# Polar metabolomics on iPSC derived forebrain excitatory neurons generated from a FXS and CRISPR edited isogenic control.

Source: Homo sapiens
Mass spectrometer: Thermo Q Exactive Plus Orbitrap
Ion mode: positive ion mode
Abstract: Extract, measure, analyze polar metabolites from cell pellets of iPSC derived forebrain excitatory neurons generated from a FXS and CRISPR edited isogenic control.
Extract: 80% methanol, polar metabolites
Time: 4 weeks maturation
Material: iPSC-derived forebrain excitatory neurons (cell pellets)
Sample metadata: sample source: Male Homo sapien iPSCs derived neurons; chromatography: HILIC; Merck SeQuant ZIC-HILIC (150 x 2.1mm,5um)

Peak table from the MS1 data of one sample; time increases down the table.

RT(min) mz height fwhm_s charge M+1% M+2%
0.05 158.118 3.2e5 71 - - -
0.05 164.093 1.4e5 111 - - -
0.07 84.081 2.2e5 112 - - -
0.07 149.082 2.1e5 112 - - -
0.07 150.103 1.4e5 112 - - -
0.12 232.119 4.0e4 12 - - -
0.12 129.139 3.7e4 47 - - -
0.12 194.137 2.5e4 9 - - -
0.12 152.093 2.4e4 9 - - -
0.17 208.023 7.8e4 45 - - -
0.17 261.131 3.6e4 20 - - -
0.17 178.086 3.5e4 10 - - -
0.17 157.170 2.7e4 16 - - -
0.20 196.133 3.7e4 10 - - -
0.20 173.129 3.2e4 10 - - -
0.22 101.116 3.3e4 16 - - -
0.22 170.081 3.2e4 47 - - -
0.22 200.128 2.7e4 25 - - -
0.22 184.064 2.5e4 9 - - -
0.24 180.129 3.7e4 7 - - -
0.27 181.134 2.7e4 23 - - -
0.27 176.107 2.5e4 13 - - -
0.27 227.139 2.0e4 12 - - -
0.29 73.085 3.5e4 13 - - -
0.29 123.075 2.5e4 10 - - -
0.34 550.628 3.6e4 89 - - -
0.34 144.077 2.4e4 19 - - -
0.37 152.093 2.9e4 9 - - -
0.39 136.087 3.6e5 112 1 9 -
0.39 112.112 1.5e5 112 - - -
0.39 166.098 1.4e5 112 - - -
0.39 168.076 9.1e4 41 - - -
0.39 191.085 3.8e4 23 - - -
0.39 142.061 3.3e4 22 - - -
0.39 150.027 2.1e4 9 - - -
0.41 252.025 3.7e4 99 - - -
0.41 209.103 3.5e4 23 - - -
0.41 197.103 3.0e4 50 - - -
0.41 182.118 2.9e4 7 - - -
0.44 232.169 3.3e4 19 - - -
0.44 74.095 3.2e4 16 - - -
0.44 173.092 2.6e4 13 - - -
0.46 663.453 2.8e4 13 - - -
0.49 118.092 5.6e4 20 - - -
0.49 206.117 3.1e4 10 - - -
0.49 111.044 3.0e4 26 - - -
0.49 178.086 3.0e4 6 - - -
0.51 118.083 7.2e4 12 - - -
0.51 168.102 3.5e4 35 - - -
0.51 128.144 3.0e4 29 - - -
0.51 183.078 2.9e4 15 - - -
0.54 180.129 3.3e4 9 - - -
0.54 232.119 3.3e4 15 - - -
0.54 154.050 2.6e4 16 - - -
0.54 285.181 2.6e4 10 - - -
0.56 107.061 4.9e5 80 - - -
0.56 121.076 9.4e4 106 - - -
0.56 149.090 3.2e4 10 - - -
0.56 95.086 3.2e4 7 - - -
0.56 272.185 3.0e4 17 - - -
0.56 174.055 2.8e4 19 - - -
0.56 73.085 2.8e4 7 - - -
0.56 133.064 2.5e4 9 - - -
0.56 158.986 2.2e4 9 - - -
0.58 147.092 3.5e4 33 - - -
0.58 278.248 2.6e4 15 - - -
0.61 190.097 3.1e4 25 - - -
0.63 157.989 2.6e4 10 - - -
0.63 149.060 2.4e4 6 - - -
0.66 194.104 3.3e4 36 - - -
0.66 118.092 3.0e4 9 - - -
0.66 208.144 2.8e4 33 - - -
0.68 199.152 3.7e4 60 - - -
0.68 160.901 3.5e4 12 - - -
0.68 164.118 3.2e4 12 - - -
0.68 326.280 2.9e4 15 - - -
0.68 212.106 2.7e4 28 - - -
0.68 173.079 2.5e4 13 - - -
0.71 177.135 3.8e4 9 - - -
0.71 236.035 3.7e4 15 - - -
0.71 126.128 3.2e4 9 - - -
0.71 230.139 3.2e4 54 - - -
0.71 114.111 2.9e4 17 - - -
0.73 159.076 4.1e4 102 - - -
0.73 198.124 4.0e4 87 - - -
0.73 179.081 2.9e4 19 - - -
0.73 261.088 2.5e4 9 - - -
0.75 102.092 3.8e5 111 - - -
0.75 113.071 3.7e5 111 - - -
0.75 198.149 3.1e5 96 - - -
0.75 134.071 2.3e5 111 - - -
0.75 114.128 1.8e5 111 - - -
0.75 112.051 1.2e5 112 - - -
0.75 212.103 9.4e4 55 - - -
0.75 128.107 9.1e4 70 - - -
0.75 157.170 4.1e4 9 - - -
0.75 134.097 3.7e4 20 - - -
0.75 104.104 3.6e4 17 - - -
0.75 157.046 3.5e4 19 - - -
0.75 148.112 3.4e4 13 - - -
